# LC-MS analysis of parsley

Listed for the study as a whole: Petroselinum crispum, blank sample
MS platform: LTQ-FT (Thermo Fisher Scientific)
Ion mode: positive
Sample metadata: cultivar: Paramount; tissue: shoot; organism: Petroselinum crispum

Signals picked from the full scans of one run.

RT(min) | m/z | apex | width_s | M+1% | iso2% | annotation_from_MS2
9.74 | 192.0616 | 2.2e5 | 49 | - | - |
9.78 | 265.0153 | 5.7e5 | 47 | - | - |
9.83 | 197.0406 | 2.9e5 | 49 | - | - |
9.88 | 151.0351 | 2.6e5 | 46 | - | - |
9.88 | 241.9994 | 2.5e5 | 47 | 29 | 33 |
9.94 | 257.9769 | 4.5e5 | 42 | 13 | 13 |
9.99 | 280.9928 | 7.6e5 | 46 | 16 | - |
9.99 | 213.0180 | 6.3e5 | 38 | - | - |
9.99 | 167.0126 | 2.0e5 | 42 | - | - |
10.97 | 382.7611 | 2.8e5 | 15 | - | - |
10.97 | 466.7226 | 2.8e5 | 20 | - | - |
10.97 | 550.6845 | 2.5e5 | 15 | - | - |
10.97 | 298.7995 | 2.4e5 | 15 | - | - |
10.97 | 634.6456 | 2.2e5 | 20 | - | - |
11.05 | 718.6067 | 2.0e5 | 20 | - | - |
11.40 | 464.7365 | 2.1e5 | 15 | - | - |
11.46 | 290.8472 | 1.7e6 | 34 | 4 | 28 |
11.46 | 374.8085 | 1.3e6 | 34 | 5 | 36 |
11.46 | 458.7700 | 1.3e6 | 34 | 7 | 45 |
11.46 | 542.7313 | 1.1e6 | 34 | 8 | 55 |
11.46 | 626.6927 | 9.9e5 | 32 | 21 | 62 |
11.46 | 710.6546 | 7.0e5 | 32 | 30 | 63 |
11.46 | 206.8858 | 6.9e5 | 34 | - | - |
11.46 | 794.6163 | 5.1e5 | 32 | 33 | 80 |
11.46 | 878.5766 | 4.0e5 | 42 | 38 | 81 |
11.46 | 962.5366 | 2.1e5 | 42 | - | - |
11.46 | 964.5314 | 2.0e5 | 42 | 27 | 46 |
11.58 | 189.1597 | 2.8e5 | 16 | - | - |
11.62 | 302.9880 | 3.0e5 | 16 | - | - |
11.73 | 185.0321 | 5.5e5 | 12 | - | - |
11.83 | 330.1422 | 3.2e5 | 16 | - | - |
11.87 | 293.1451 | 5.8e6 | 18 | 11 | - |
11.87 | 147.0762 | 1.5e6 | 21 | 6 | - |
11.87 | 585.2827 | 6.4e5 | 13 | 52 | - |
11.95 | 489.1918 | 7.9e5 | 21 | - | - |
12.03 | 651.2452 | 2.9e5 | 8 | - | - |
12.08 | 258.1097 | 5.5e5 | 16 | - | - |
12.13 | 148.0602 | 8.3e5 | 17 | 5 | - |
12.13 | 490.1748 | 7.1e5 | 14 | - | - |
12.13 | 652.2276 | 3.5e5 | 11 | - | - |
12.17 | 492.1912 | 7.3e5 | 26 | 20 | - |
12.26 | 330.1387 | 4.6e5 | 16 | - | - |
12.39 | 365.1645 | 1.8e6 | 18 | 13 | 3 |
12.44 | 183.0861 | 3.2e6 | 26 | 7 | 1 |
12.44 | 221.0419 | 6.3e5 | 29 | 9 | - |
12.44 | 200.1126 | 2.5e5 | 26 | - | - |
12.44 | 242.1232 | 2.0e5 | 27 | - | - |
12.47 | 383.0945 | 8.6e5 | 28 | 13 | 7 |
12.47 | 727.2231 | 2.4e5 | 16 | 29 | - |
12.52 | 345.1387 | 7.3e5 | 24 | 13 | - |
12.52 | 362.1651 | 3.6e5 | 26 | - | - |
12.52 | 689.2690 | 3.5e5 | 20 | 30 | - |
12.57 | 525.2016 | 6.3e5 | 17 | - | - |
12.57 | 507.1911 | 2.9e5 | 20 | 15 | - |
12.57 | 652.2285 | 2.8e5 | 20 | 23 | 11 |
12.57 | 866.3335 | 2.1e5 | 19 | 27 | - |
12.57 | 219.0262 | 2.1e5 | 17 | - | - |
12.61 | 325.1125 | 1.2e6 | 17 | 15 | - |
12.61 | 543.1309 | 1.1e6 | 17 | 19 | - |
12.61 | 685.2383 | 8.5e5 | 15 | 28 | - |
12.61 | 687.2540 | 8.3e5 | 15 | 28 | - |
12.61 | 522.2018 | 6.2e5 | 17 | 18 | 8 |
12.61 | 667.2281 | 4.7e5 | 15 | 24 | - |
12.61 | 887.2597 | 4.2e5 | 19 | 36 | 21 |
12.61 | 1047.2976 | 3.5e5 | 15 | 43 | 29 |
12.65 | 885.2464 | 3.0e5 | 17 | 32 | - |
12.68 | 657.2438 | 2.7e5 | 14 | 27 | - |
12.72 | 315.1281 | 2.3e5 | 16 | - | - |
12.75 | 353.0839 | 3.4e5 | 16 | 10 | - |
12.88 | 351.0682 | 2.7e5 | 12 | - | - |
12.92 | 503.2076 | 2.4e5 | 11 | - | - |
12.97 | 255.0974 | 3.5e5 | 11 | 13 | - |
13.01 | 276.1188 | 2.8e5 | 16 | 11 | - |
13.06 | 286.0919 | 3.0e6 | 16 | 12 | 2 |
13.10 | 343.1232 | 7.8e5 | 21 | 14 | 2 |
13.10 | 487.1652 | 6.8e5 | 21 | 20 | - |
13.10 | 505.1745 | 3.1e5 | 21 | 17 | - |
13.10 | 685.2389 | 2.9e5 | 29 | 31 | - |
13.10 | 289.0915 | 2.5e5 | 21 | 14 | - |
13.10 | 667.2284 | 2.4e5 | 21 | 28 | - |
13.14 | 325.1126 | 4.4e6 | 21 | 13 | 3 |
13.14 | 381.0789 | 2.1e6 | 35 | 14 | 8 |
13.14 | 458.1862 | 9.6e5 | 15 | 22 | 5 |
13.14 | 649.2178 | 8.3e5 | 15 | 29 | 8 |
13.14 | 342.1391 | 3.0e5 | 18 | - | - |
13.14 | 363.0684 | 2.6e5 | 18 | 14 | 6 |
13.19 | 360.1495 | 2.2e6 | 29 | 14 | 3 |
13.19 | 490.1755 | 3.0e5 | 24 | - | - |
13.19 | 388.1809 | 2.6e5 | 18 | 15 | - |
13.32 | 702.2648 | 5.5e5 | 35 | 27 | - |
13.36 | 723.1941 | 6.1e5 | 38 | 28 | 15 |
13.36 | 1044.3806 | 2.1e5 | 22 | 38 | 15 |
13.63 | 193.0704 | 1.0e6 | 18 | 7 | - |
13.63 | 385.1333 | 8.0e5 | 15 | 16 | - |
13.76 | 263.0160 | 1.4e6 | 19 | 8 | 7 |
13.76 | 272.0873 | 3.4e5 | 11 | - | - |
13.81 | 242.0868 | 7.7e5 | 19 | 7 | - |
13.88 | 256.0813 | 1.6e6 | 11 | 11 | - |
13.94 | 193.0705 | 9.0e5 | 11 | - | - |
13.94 | 249.0368 | 7.3e5 | 16 | - | - |
13.94 | 228.1075 | 7.1e5 | 9 | - | - |
13.94 | 522.2017 | 6.6e5 | 11 | - | - |
13.94 | 543.1307 | 4.5e5 | 16 | 15 | - |
13.94 | 385.1337 | 3.5e5 | 9 | - | - |
13.99 | 597.2597 | 7.1e5 | 8 | - | - |
13.99 | 316.1598 | 6.7e5 | 12 | 12 | - |
13.99 | 299.1332 | 4.6e5 | 14 | - | - |
13.99 | 337.0891 | 4.5e5 | 12 | 13 | 36 |
13.99 | 624.2331 | 2.8e5 | 8 | - | - |
14.03 | 416.2123 | 1.9e6 | 8 | 17 | - |
14.03 | 328.1600 | 1.1e6 | 8 | - | - |
14.03 | 384.1496 | 7.7e5 | 8 | - | - |
14.03 | 332.1335 | 7.1e5 | 10 | - | - |
14.03 | 342.1391 | 6.6e5 | 10 | - | - |
14.03 | 607.2067 | 6.5e5 | 11 | - | - |
14.03 | 608.2122 | 6.2e5 | 10 | 24 | - |
14.03 | 456.1706 | 5.3e5 | 8 | - | - |
14.03 | 342.1753 | 2.5e5 | 8 | - | - |
14.03 | 177.0392 | 2.1e5 | 13 | - | - |
14.08 | 310.0863 | 3.3e6 | 10 | 10 | - |
14.08 | 308.0907 | 1.6e6 | 10 | 11 | - |
14.08 | 326.1440 | 9.7e5 | 10 | 13 | - |
14.08 | 354.1756 | 8.7e5 | 10 | - | - |
14.08 | 414.1962 | 6.8e5 | 10 | - | - |
14.08 | 386.2016 | 6.0e5 | 10 | - | - |
14.08 | 263.0872 | 4.1e5 | 10 | - | - |
14.08 | 366.1753 | 2.3e5 | 8 | - | - |
14.50 | 237.0602 | 4.1e5 | 24 | 8 | - |
14.55 | 222.0605 | 4.8e5 | 27 | 8 | - |
14.55 | 242.9899 | 3.8e5 | 30 | 8 | 7 |
14.55 | 585.1051 | 2.2e5 | 31 | 21 | 12 |
14.55 | 564.1758 | 2.1e5 | 31 | 26 | - |
15.12 | 381.0788 | 4.2e5 | 109 | - | - |
15.35 | 360.1493 | 6.9e5 | 136 | 15 | - |
15.53 | 230.9899 | 2.1e5 | 51 | 7 | 8 |
15.63 | 210.0606 | 2.2e5 | 59 | 11 | - |
20.66 | 310.0863 | 2.1e6 | 11 | 10 | - |
20.66 | 308.0906 | 1.0e6 | 11 | 11 | - |
20.99 | 386.1073 | 2.9e5 | 20 | 18 | - |
20.99 | 222.0605 | 2.2e5 | 20 | 7 | - |
21.12 | 210.0605 | 2.2e5 | 20 | 6 | - |
21.77 | 332.1333 | 2.6e5 | 24 | 16 | - |
24.64 | 382.2062 | 2.5e5 | 18 | 16 | - |
25.03 | 182.0809 | 4.1e5 | 17 | - | - |
25.03 | 420.1856 | 4.1e5 | 17 | 21 | - |
26.66 | 330.1753 | 2.6e5 | 16 | 11 | - |
26.66 | 358.2065 | 2.5e5 | 16 | 14 | - |
27.15 | 540.1224 | 3.9e5 | 18 | 21 | 100 | C18H19FN9O10+
27.23 | 394.1702 | 2.9e5 | 18 | 18 | - |
27.94 | 382.2065 | 2.4e5 | 62 | 19 | - |
28.05 | 300.1650 | 7.4e5 | 20 | 12 | 2 |
28.05 | 328.1962 | 3.3e5 | 46 | 15 | 2 |
28.20 | 462.1632 | 4.4e5 | 38 | 22 | 6 |
28.69 | 382.2065 | 2.8e5 | 19 | 15 | - |
28.79 | 466.1913 | 4.4e5 | 14 | 22 | 4 |
28.83 | 402.2329 | 6.2e5 | 39 | 19 | 4 |
28.88 | 374.2017 | 5.8e5 | 18 | 17 | 3 |
28.88 | 395.1311 | 2.2e5 | 36 | 14 | 8 |
29.16 | 372.1859 | 2.3e5 | 16 | 13 | - |
29.86 | 462.2325 | 4.5e5 | 22 | 25 | 4 |
29.86 | 166.0861 | 3.6e5 | 24 | 10 | - |
29.94 | 482.2014 | 4.8e5 | 16 | 24 | 5 |
29.97 | 334.1491 | 2.6e5 | 15 | 14 | - |
30.12 | 314.1805 | 2.1e5 | 24 | 13 | - |
30.65 | 382.2067 | 1.4e6 | 19 | 17 | 3 |
30.65 | 729.3529 | 9.3e5 | 12 | 34 | 10 |
30.73 | 372.2224 | 2.7e5 | 36 | 15 | - |
30.78 | 344.1912 | 5.9e5 | 24 | 15 | 2 |
30.83 | 418.2280 | 1.1e6 | 28 | 18 | 4 |
30.83 | 446.2590 | 4.6e5 | 28 | 21 | 4 |
30.83 | 439.1573 | 3.9e5 | 28 | 16 | - |
30.99 | 220.1178 | 2.6e5 | 23 | 10 | - |
31.63 | 413.2012 | 2.2e5 | 15 | 18 | 4 |
31.68 | 494.1865 | 5.7e5 | 33 | 22 | 4 |
31.91 | 430.1914 | 3.7e5 | 25 | 19 | 5 |
32.54 | 462.2538 | 2.3e6 | 21 | 22 | 4 |
32.54 | 490.2852 | 5.9e5 | 26 | 23 | 6 |
32.54 | 483.1832 | 5.9e5 | 21 | 21 | 10 |
32.54 | 445.2276 | 3.1e5 | 19 | 20 | 4 |
32.83 | 384.1861 | 3.3e5 | 18 | 18 | - |
32.95 | 480.2186 | 2.7e5 | 22 | 24 | - |
33.04 | 388.2174 | 1.8e6 | 18 | 18 | 3 |
33.04 | 416.2486 | 5.8e5 | 21 | 19 | 3 |
33.04 | 409.1467 | 3.4e5 | 21 | 15 | 7 |
33.04 | 347.1697 | 2.9e5 | 18 | 19 | - |
33.04 | 393.1727 | 2.3e5 | 21 | 18 | - |
33.07 | 364.1962 | 1.6e6 | 21 | 18 | 1 |
33.07 | 693.3322 | 2.7e5 | 14 | 36 | 11 |
33.07 | 710.3593 | 2.5e5 | 14 | 35 | 16 |
33.24 | 378.1389 | 5.5e5 | 20 | 17 | 3 |
33.35 | 270.1545 | 2.4e5 | 26 | 11 | - |
33.35 | 298.1857 | 2.4e5 | 24 | 12 | - |
33.55 | 413.1413 | 3.0e5 | 20 | 18 | - |
33.60 | 442.1916 | 7.3e5 | 22 | 20 | 4 |
34.05 | 506.2803 | 2.3e6 | 17 | 23 | 6 |
34.05 | 534.3121 | 6.1e5 | 21 | 25 | 6 |
34.05 | 527.2089 | 5.3e5 | 17 | 21 | - |
34.05 | 489.2538 | 3.0e5 | 17 | - | - |
34.16 | 450.1967 | 1.8e6 | 21 | 21 | 4 |
34.16 | 325.1855 | 5.5e5 | 18 | 16 | - |
34.16 | 882.3599 | 3.3e5 | 13 | 39 | - |
34.41 | 476.2517 | 3.1e5 | 20 | 26 | 7 |
34.47 | 448.2205 | 6.1e5 | 20 | 23 | - |
34.47 | 205.0971 | 5.6e5 | 18 | 13 | - |
34.47 | 469.1497 | 3.3e5 | 20 | 25 | 13 |
34.47 | 635.2828 | 2.4e5 | 15 | - | - |
34.47 | 413.1835 | 2.3e5 | 20 | 20 | - |
34.47 | 453.1756 | 2.0e5 | 20 | 22 | - |
34.60 | 655.2704 | 8.0e5 | 17 | 33 | 8 |
34.64 | 483.2424 | 2.7e5 | 17 | 23 | - |
34.70 | 468.2073 | 1.2e6 | 22 | 21 | 5 |
34.70 | 451.1810 | 3.7e5 | 22 | 20 | 108 |
34.70 | 415.1596 | 2.2e5 | 22 | 25 | - |
34.82 | 613.1762 | 1.3e6 | 19 | 31 | 7 |
34.89 | 432.2436 | 3.4e6 | 20 | 20 | 4 |
34.89 | 460.2752 | 6.0e5 | 23 | 21 | 5 |
34.89 | 595.1659 | 4.2e5 | 23 | 30 | 7 |
34.89 | 415.2170 | 2.9e5 | 16 | 19 | - |
35.08 | 464.1760 | 3.2e6 | 25 | 22 | 5 |
35.08 | 910.3193 | 9.6e5 | 18 | 42 | 13 |
35.08 | 625.1763 | 6.5e5 | 18 | 30 | - |
35.08 | 893.2920 | 6.5e5 | 18 | 42 | 15 |
35.08 | 339.0920 | 6.1e5 | 21 | 14 | 3 |
35.08 | 454.2281 | 3.0e5 | 17 | - | - |
35.24 | 366.2122 | 1.2e6 | 18 | 18 | 1 |
35.24 | 386.2019 | 3.9e5 | 32 | 17 | - |
35.29 | 468.2075 | 3.1e5 | 24 | 21 | 5 |
35.29 | 433.1704 | 2.1e5 | 24 | 22 | 4 |
35.36 | 550.3069 | 1.6e6 | 15 | 25 | 6 |
35.36 | 578.3384 | 3.1e5 | 15 | 27 | - |
35.36 | 571.2361 | 2.5e5 | 15 | 24 | - |
35.48 | 314.1807 | 6.9e5 | 24 | 12 | - |
35.48 | 342.2119 | 2.9e5 | 24 | 15 | - |
35.62 | 506.2813 | 3.6e5 | 20 | 23 | - |
35.76 | 492.2470 | 2.6e6 | 17 | 24 | 7 |
35.76 | 318.1181 | 8.1e5 | 28 | 15 | 2 |
35.76 | 520.2782 | 7.4e5 | 20 | 24 | 7 |
35.76 | 457.2101 | 5.4e5 | 17 | 25 | - |
35.76 | 618.2024 | 2.7e5 | 25 | 25 | - |
35.76 | 406.2431 | 2.5e5 | 17 | - | - |
35.76 | 513.1763 | 2.4e5 | 17 | 25 | - |
35.82 | 342.1757 | 5.5e5 | 19 | 14 | - |
36.01 | 436.1448 | 2.1e5 | 25 | 20 | - |
36.09 | 611.1606 | 5.7e5 | 14 | 27 | 10 | C27H31O16+
36.17 | 597.1810 | 5.0e5 | 18 | 30 | - |
36.34 | 476.1765 | 2.4e5 | 20 | 21 | - |
36.45 | 504.3015 | 3.9e5 | 20 | 22 | - |
36.45 | 418.2647 | 2.5e5 | 18 | 17 | - |
36.50 | 476.2699 | 4.3e6 | 17 | 23 | 5 |
36.50 | 398.2019 | 1.6e6 | 17 | 16 | 3 |
36.50 | 497.1995 | 5.8e5 | 17 | 20 | 12 |
36.50 | 778.3700 | 5.6e5 | 15 | 35 | 11 |
36.50 | 459.2436 | 3.8e5 | 17 | 22 | - |
36.50 | 312.1651 | 2.8e5 | 20 | 15 | - |
36.50 | 692.3334 | 2.2e5 | 17 | 31 | - |
36.54 | 594.3331 | 7.4e5 | 18 | 27 | - |
36.59 | 463.1235 | 5.4e5 | 19 | 24 | 6 |
36.64 | 344.2277 | 1.4e6 | 21 | 16 | 2 |
36.64 | 327.2013 | 3.6e5 | 21 | 15 | - |
36.64 | 372.2590 | 2.6e5 | 18 | 18 | - |
36.85 | 611.1607 | 3.2e6 | 18 | 30 | 8 |
36.85 | 641.1715 | 7.9e5 | 18 | 31 | 9 |
36.85 | 478.2284 | 3.7e5 | 18 | - | - |
36.93 | 536.2731 | 2.0e6 | 20 | 26 | 9 |
36.93 | 564.3047 | 3.7e5 | 18 | 26 | - |
36.93 | 557.2028 | 2.2e5 | 20 | 27 | - |
36.93 | 501.2362 | 2.2e5 | 20 | - | - |
37.00 | 979.3074 | 3.3e5 | 18 | 52 | - |
37.00 | 817.2178 | 3.2e5 | 18 | 46 | - |
37.00 | 489.1608 | 2.1e5 | 18 | 23 | 80 |
37.06 | 344.1338 | 3.7e6 | 27 | 17 | 3 |
37.06 | 670.2337 | 9.3e5 | 22 | 34 | 9 |
37.06 | 485.2226 | 6.6e5 | 26 | 24 | - |
37.06 | 550.3072 | 2.9e5 | 18 | 25 | - |
37.06 | 386.1443 | 2.5e5 | 22 | 18 | - |
37.29 | 641.1713 | 5.7e6 | 16 | 32 | 8 |
37.29 | 358.2069 | 1.6e6 | 19 | 15 | 3 |
37.29 | 487.1923 | 4.7e5 | 16 | 31 | - |
37.29 | 386.2383 | 3.2e5 | 19 | 18 | - |
37.29 | 341.1803 | 2.8e5 | 19 | 18 | - |
37.29 | 504.2192 | 2.1e5 | 16 | 25 | - |
37.29 | 379.1366 | 2.0e5 | 23 | 15 | - |
37.48 | 346.1858 | 4.1e5 | 19 | - | - |
37.60 | 595.1657 | 7.6e6 | 14 | 31 | 8 |
37.60 | 638.3597 | 7.9e5 | 18 | 33 | 7 |
37.60 | 787.2076 | 7.0e5 | 18 | 43 | - |
37.67 | 450.1969 | 5.4e5 | 22 | 19 | - |
37.67 | 433.1703 | 2.8e5 | 25 | 21 | - |
37.72 | 462.2909 | 3.2e5 | 15 | 20 | - |
37.78 | 697.1608 | 2.8e5 | 14 | 32 | - |
37.90 | 520.2961 | 3.0e6 | 17 | 24 | 5 |
37.90 | 480.2439 | 1.1e6 | 35 | 23 | 5 |
37.90 | 541.2259 | 3.8e5 | 17 | - | - |
37.90 | 548.3277 | 3.6e5 | 17 | 26 | - |
37.90 | 344.2278 | 2.3e5 | 14 | 12 | - |
38.02 | 580.2997 | 1.3e6 | 16 | 28 | 9 |
38.02 | 389.2169 | 2.4e5 | 20 | 22 | - |
38.12 | 388.2541 | 1.9e6 | 18 | 19 | 3 |
38.12 | 538.2859 | 6.6e5 | 18 | 28 | 6 |
38.12 | 371.2268 | 4.7e5 | 18 | 17 | - |
38.12 | 416.2854 | 2.6e5 | 15 | 21 | - |
38.12 | 940.4394 | 2.2e5 | 18 | 45 | - |
38.17 | 420.1864 | 4.2e6 | 18 | 21 | 4 |
38.17 | 822.3391 | 2.1e6 | 18 | 41 | 12 |
38.17 | 265.0917 | 3.5e5 | 15 | 11 | - |
38.17 | 535.2023 | 2.6e5 | 15 | 27 | - |
38.17 | 667.2449 | 2.1e5 | 12 | 31 | - |
38.26 | 760.2652 | 3.9e5 | 13 | 39 | - |
38.26 | 594.3332 | 2.6e5 | 16 | 26 | - |
38.26 | 758.2691 | 2.4e5 | 13 | - | - |
38.32 | 358.1119 | 5.6e5 | 15 | 16 | - |
38.32 | 356.1163 | 3.2e5 | 15 | 22 | - |
38.39 | 697.1608 | 3.9e6 | 17 | 34 | 9 |
38.39 | 831.2339 | 1.2e6 | 15 | 43 | 13 |
38.43 | 482.2597 | 5.2e5 | 19 | - | - |
38.43 | 521.2024 | 4.8e5 | 16 | 31 | 6 |
38.43 | 556.2390 | 2.2e5 | 16 | - | - |
38.46 | 519.2435 | 1.3e6 | 16 | 27 | - |
38.46 | 387.2014 | 8.5e5 | 16 | 22 | 3 |
38.50 | 458.2598 | 5.9e5 | 16 | 22 | - |
38.50 | 441.2331 | 5.6e5 | 16 | 19 | 4 |
38.50 | 309.1908 | 2.8e5 | 16 | 13 | - |
38.53 | 682.3860 | 4.1e5 | 13 | 32 | - |
38.53 | 478.1925 | 2.2e5 | 20 | 21 | - |
38.58 | 371.2066 | 2.1e5 | 13 | 17 | - |
38.72 | 344.1340 | 8.0e5 | 25 | 17 | - |
38.72 | 330.1941 | 5.3e5 | 19 | 14 | - |
38.72 | 358.2254 | 2.9e5 | 19 | 15 | - |
38.72 | 295.1570 | 2.5e5 | 19 | - | - |
38.78 | 727.1714 | 7.5e6 | 19 | 34 | 10 |
38.78 | 402.2334 | 2.1e6 | 15 | 18 | - |
38.78 | 385.2068 | 4.0e5 | 15 | 18 | - |
38.78 | 430.2647 | 3.1e5 | 19 | 20 | - |
38.84 | 521.2016 | 8.0e5 | 23 | 28 | 7 |
38.84 | 771.2130 | 7.0e5 | 19 | 41 | 12 |
38.84 | 556.2389 | 4.5e5 | 23 | 26 | 6 |
38.84 | 506.3175 | 2.6e5 | 15 | 22 | - |
38.97 | 624.3260 | 8.1e5 | 21 | 34 | - |
38.97 | 697.1609 | 7.3e5 | 16 | 35 | 10 |
38.97 | 441.2331 | 5.9e5 | 21 | 24 | - |
38.97 | 406.2434 | 4.8e5 | 16 | 20 | - |
38.97 | 458.2598 | 3.5e5 | 21 | - | - |
38.97 | 484.2750 | 2.4e5 | 16 | 22 | - |
39.04 | 564.3226 | 2.1e6 | 22 | 27 | 6 |
39.04 | 592.3542 | 2.2e5 | 22 | - | - |
39.12 | 585.2517 | 2.1e5 | 18 | 30 | - |
39.19 | 801.2239 | 4.7e6 | 18 | 42 | 12 |
39.34 | 350.2172 | 4.1e5 | 22 | 18 | - |
39.34 | 333.1907 | 3.5e5 | 22 | 17 | - |
39.34 | 344.1733 | 2.3e5 | 23 | 16 | - |
39.42 | 432.2801 | 1.4e6 | 17 | 20 | 3 |
39.42 | 771.2124 | 7.7e5 | 17 | 39 | - |
39.42 | 346.1495 | 4.7e5 | 22 | 17 | - |
39.42 | 388.2540 | 3.2e5 | 17 | 14 | - |
39.42 | 415.2538 | 2.4e5 | 17 | 19 | - |
39.56 | 697.1606 | 3.0e6 | 19 | 35 | 9 |
39.56 | 535.1081 | 2.4e5 | 19 | 24 | - |
39.56 | 526.2499 | 2.3e5 | 43 | 26 | - |
39.70 | 387.2013 | 3.8e6 | 17 | 21 | 3 |
39.70 | 773.3961 | 3.0e5 | 17 | 41 | - |
39.74 | 400.2177 | 3.9e5 | 21 | 19 | - |
39.74 | 509.2231 | 2.1e5 | 17 | 22 | - |
39.74 | 414.2334 | 2.0e5 | 13 | - | - |
39.78 | 480.2438 | 4.1e5 | 20 | 22 | - |
39.78 | 463.2174 | 3.4e5 | 17 | 24 | - |
39.84 | 668.3511 | 4.6e5 | 13 | 35 | 11 |
39.90 | 727.1715 | 1.3e6 | 17 | 34 | 10 |
39.90 | 550.1763 | 2.8e5 | 21 | 24 | 7 |
39.96 | 374.2202 | 2.8e6 | 15 | 19 | 3 |
39.96 | 402.2516 | 6.7e5 | 15 | 19 | - |
39.96 | 339.1832 | 4.3e5 | 15 | 14 | - |
39.96 | 321.1727 | 3.6e5 | 15 | 16 | - |
40.08 | 446.2595 | 2.3e6 | 19 | 19 | 4 |
40.08 | 429.2329 | 4.5e5 | 19 | - | - |
40.08 | 474.2907 | 2.9e5 | 19 | 21 | - |
40.08 | 467.1889 | 2.9e5 | 19 | 18 | - |
40.08 | 679.2227 | 2.3e5 | 16 | 38 | - |
40.16 | 608.3487 | 1.6e6 | 16 | 29 | 7 |
40.16 | 524.2338 | 2.3e5 | 19 | 23 | - |
40.28 | 389.2171 | 4.3e5 | 16 | 21 | - |
40.28 | 406.2434 | 2.0e5 | 18 | 22 | - |
40.38 | 482.2596 | 9.5e5 | 20 | 23 | 6 |
40.38 | 491.1907 | 3.3e5 | 16 | 27 | - |
40.38 | 465.2331 | 2.3e5 | 20 | 22 | - |
40.43 | 452.1914 | 2.9e5 | 16 | 23 | - |
40.56 | 476.3064 | 1.9e6 | 16 | 21 | 5 |
40.56 | 459.2798 | 3.2e5 | 16 | 24 | - |
40.65 | 388.1996 | 4.8e5 | 16 | 19 | - |
40.65 | 712.3779 | 3.4e5 | 15 | 37 | 15 |
40.65 | 416.2308 | 2.3e5 | 16 | 23 | - |
40.76 | 556.2389 | 4.2e5 | 18 | 32 | 7 |
40.76 | 432.2802 | 3.9e5 | 15 | 21 | - |
40.76 | 522.2194 | 2.5e5 | 12 | 21 | - |
40.76 | 521.2029 | 2.1e5 | 15 | - | - |
40.84 | 482.2596 | 7.4e5 | 19 | 23 | 5 |
40.90 | 783.1611 | 1.8e6 | 17 | 37 | 11 |
40.90 | 389.2170 | 1.4e6 | 17 | 20 | 3 |
40.96 | 328.1965 | 3.5e5 | 21 | 13 | - |
41.02 | 363.1649 | 8.5e5 | 18 | 16 | 3 |
41.02 | 380.1914 | 3.5e5 | 18 | 19 | - |
